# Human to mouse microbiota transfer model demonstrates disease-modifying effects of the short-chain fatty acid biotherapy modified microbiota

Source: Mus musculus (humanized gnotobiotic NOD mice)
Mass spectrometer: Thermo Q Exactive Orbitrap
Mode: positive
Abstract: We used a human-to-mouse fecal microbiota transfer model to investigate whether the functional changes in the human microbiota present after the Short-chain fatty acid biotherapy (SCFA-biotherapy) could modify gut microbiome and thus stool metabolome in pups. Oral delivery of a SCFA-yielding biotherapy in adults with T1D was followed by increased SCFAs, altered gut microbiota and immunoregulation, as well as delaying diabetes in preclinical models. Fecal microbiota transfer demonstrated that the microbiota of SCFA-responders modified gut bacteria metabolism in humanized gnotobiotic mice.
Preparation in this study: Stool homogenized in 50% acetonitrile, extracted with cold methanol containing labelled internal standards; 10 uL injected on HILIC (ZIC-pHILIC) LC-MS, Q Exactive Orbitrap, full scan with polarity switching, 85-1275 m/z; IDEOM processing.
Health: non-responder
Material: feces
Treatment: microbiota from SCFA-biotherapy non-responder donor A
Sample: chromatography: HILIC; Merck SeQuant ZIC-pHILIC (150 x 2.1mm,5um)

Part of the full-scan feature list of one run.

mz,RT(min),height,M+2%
113.071,15.85,2.2e6,-
235.093,15.85,1.1e6,-
178.108,15.85,1.1e6,-
176.088,15.85,1.0e6,-
291.119,15.87,1.3e6,-
209.140,15.87,1.2e6,-
399.145,15.88,4.3e6,-
339.155,15.88,2.7e6,-
222.614,15.88,1.5e6,-
324.192,15.88,1.2e6,-
354.167,15.88,1.2e6,-
382.197,15.88,1.0e6,-
298.104,15.90,4.6e6,-
198.085,15.90,3.1e6,-
233.125,15.90,2.3e6,-
317.146,15.90,1.7e6,-
225.124,15.90,1.3e6,-
127.069,15.91,3.1e6,-
177.100,15.91,1.2e6,-
264.171,15.93,1.4e6,-
370.173,15.94,5.2e6,-
368.182,15.94,1.1e6,-
221.077,15.94,1.1e6,-
275.172,15.96,4.5e6,-
203.140,15.96,1.2e6,-
303.179,15.97,4.0e6,-
312.157,15.97,1.1e6,-
209.607,15.99,2.5e6,-
452.176,15.99,1.8e6,-
118.061,15.99,1.3e6,-
472.208,16.00,4.1e6,-
418.205,16.00,3.2e6,-
366.130,16.00,2.3e6,-
486.182,16.00,2.0e6,-
132.102,16.02,1.3e6,-
253.119,16.02,1.1e6,-
132.066,16.03,1.9e6,-
325.176,16.03,1.1e6,-
324.154,16.03,1.0e6,-
260.136,16.05,1.9e6,-
361.184,16.05,1.4e6,-
364.188,16.05,1.3e6,-
353.112,16.05,1.2e6,-
419.210,16.05,1.2e6,-
319.162,16.06,3.3e6,-
200.601,16.06,2.8e6,-
307.096,16.06,2.0e6,-
393.187,16.06,1.2e6,-
278.187,16.06,1.2e6,-
271.129,16.08,3.5e6,-
310.177,16.08,1.8e6,-
256.106,16.08,1.7e6,-
266.187,16.08,1.7e6,-
295.105,16.08,1.5e6,-
246.128,16.08,1.4e6,-
289.151,16.08,1.1e6,-
257.150,16.10,5.4e6,-
233.150,16.10,4.4e6,-
492.193,16.10,2.0e6,-
314.184,16.10,1.5e6,-
285.144,16.10,1.3e6,-
295.166,16.11,1.2e6,-
289.095,16.11,1.1e6,-
390.200,16.13,1.5e6,-
142.074,16.13,1.5e6,-
192.139,16.13,1.3e6,-
351.176,16.14,3.7e6,-
291.154,16.14,2.7e6,-
286.177,16.14,2.2e6,-
288.076,16.14,1.1e6,-
330.175,16.17,3.4e6,-
261.145,16.17,2.2e6,-
473.211,16.17,1.2e6,-
338.184,16.19,3.9e6,-
515.273,16.19,1.3e6,-
387.199,16.19,1.1e6,-
417.186,16.20,3.6e6,-
272.136,16.20,1.7e6,-
382.083,16.20,1.5e6,-
220.119,16.20,1.5e6,-
343.161,16.20,1.0e6,-
456.214,16.22,2.0e6,-
407.230,16.22,2.0e6,-
361.159,16.23,3.5e6,-
94.930,16.23,3.3e6,-
98.060,16.23,2.4e6,-
428.177,16.25,1.2e6,-
389.133,16.25,1.2e6,-
395.202,16.25,1.1e6,-
304.187,16.26,4.4e6,-
197.098,16.26,3.5e6,-
404.215,16.26,2.4e6,-
204.099,16.28,5.1e6,-
334.162,16.31,1.4e6,-
261.156,16.33,3.7e6,-
290.147,16.33,2.2e6,-
232.166,16.34,3.9e6,-
326.050,16.36,3.5e6,-
271.141,16.36,2.8e6,-
402.203,16.36,1.2e6,-
172.072,16.36,1.2e6,-
285.157,16.36,1.2e6,-
358.210,16.37,1.5e6,-
264.072,16.39,1.9e6,-
267.135,16.40,2.0e6,-
234.145,16.42,3.1e6,-
261.049,16.42,2.4e6,-
163.051,16.42,1.3e6,-
289.150,16.43,1.2e6,-
152.056,16.45,3.0e6,-
274.128,16.46,3.6e6,-
172.985,16.46,1.8e6,-
278.088,16.46,1.5e6,-
317.147,16.48,1.6e6,-
277.151,16.48,1.1e6,-
300.095,16.49,1.3e6,-
361.184,16.49,1.1e6,-
262.050,16.51,1.7e6,-
276.155,16.53,4.3e6,-
321.179,16.53,2.1e6,-
185.056,16.53,1.1e6,-
329.098,16.54,2.9e6,-
335.101,16.54,2.7e6,-
377.154,16.54,1.9e6,-
360.168,16.54,1.5e6,-
531.268,16.56,3.1e6,-
253.119,16.56,1.7e6,-
359.180,16.56,1.4e6,-
258.145,16.56,1.3e6,-
296.197,16.57,2.2e6,-
301.117,16.57,1.3e6,-
252.049,16.59,1.1e6,-
148.097,16.60,4.5e6,-
204.135,16.60,3.6e6,-
160.902,16.63,4.5e6,-
491.300,16.63,2.3e6,-
717.468,16.63,1.4e6,-
246.109,16.63,1.3e6,-
327.155,16.63,1.2e6,-
413.229,16.66,2.0e6,-
407.230,16.68,1.7e6,-
372.114,16.68,1.6e6,-
393.044,16.69,1.0e6,-
194.878,16.71,1.1e6,-
350.146,16.72,2.5e6,-
178.874,16.74,2.6e6,-
393.214,16.74,2.1e6,-
146.165,16.74,1.1e6,-
523.207,16.75,1.6e6,-
96.928,16.75,1.3e6,-
344.182,16.75,1.1e6,-
279.207,16.77,1.0e6,-
132.102,16.79,3.8e6,-
403.256,16.79,1.6e6,-
310.176,16.80,1.1e6,-
364.101,16.82,1.6e6,-
233.144,16.83,1.5e6,-
270.097,16.85,1.1e6,-
257.090,16.86,5.1e6,8
543.133,16.86,4.2e6,-
285.097,16.86,1.1e6,-
347.230,16.92,1.9e6,-
346.084,16.94,1.5e6,-
272.659,16.97,2.7e6,-
160.134,16.97,1.4e6,-
449.240,16.97,1.3e6,-
308.128,16.98,2.8e6,-
227.114,16.98,2.1e6,-
287.101,16.98,1.7e6,-
362.170,16.98,1.2e6,-
420.197,17.00,1.3e6,-
389.190,17.00,1.3e6,-
216.171,17.01,1.1e6,-
654.246,17.03,1.6e6,-
324.215,17.05,1.5e6,-
309.087,17.05,1.5e6,-
273.159,17.05,1.2e6,-
395.074,17.05,1.1e6,-
235.129,17.05,1.0e6,-
279.156,17.06,2.5e6,-
399.226,17.08,2.6e6,-
338.175,17.08,2.1e6,-
345.164,17.08,1.9e6,-
341.144,17.08,1.3e6,-
233.150,17.08,1.3e6,-
218.125,17.09,2.3e6,-
485.819,17.11,2.6e6,-
349.136,17.12,2.9e6,-
516.205,17.12,1.5e6,-
371.182,17.12,1.4e6,-
293.171,17.14,5.0e6,-
684.256,17.14,4.1e6,-
369.179,17.17,1.7e6,-
705.185,17.17,1.6e6,-
490.180,17.20,1.3e6,-
685.259,17.21,1.4e6,-
391.183,17.23,2.3e6,-
816.299,17.24,1.9e6,-
396.152,17.24,1.0e6,-
387.162,17.26,1.2e6,-
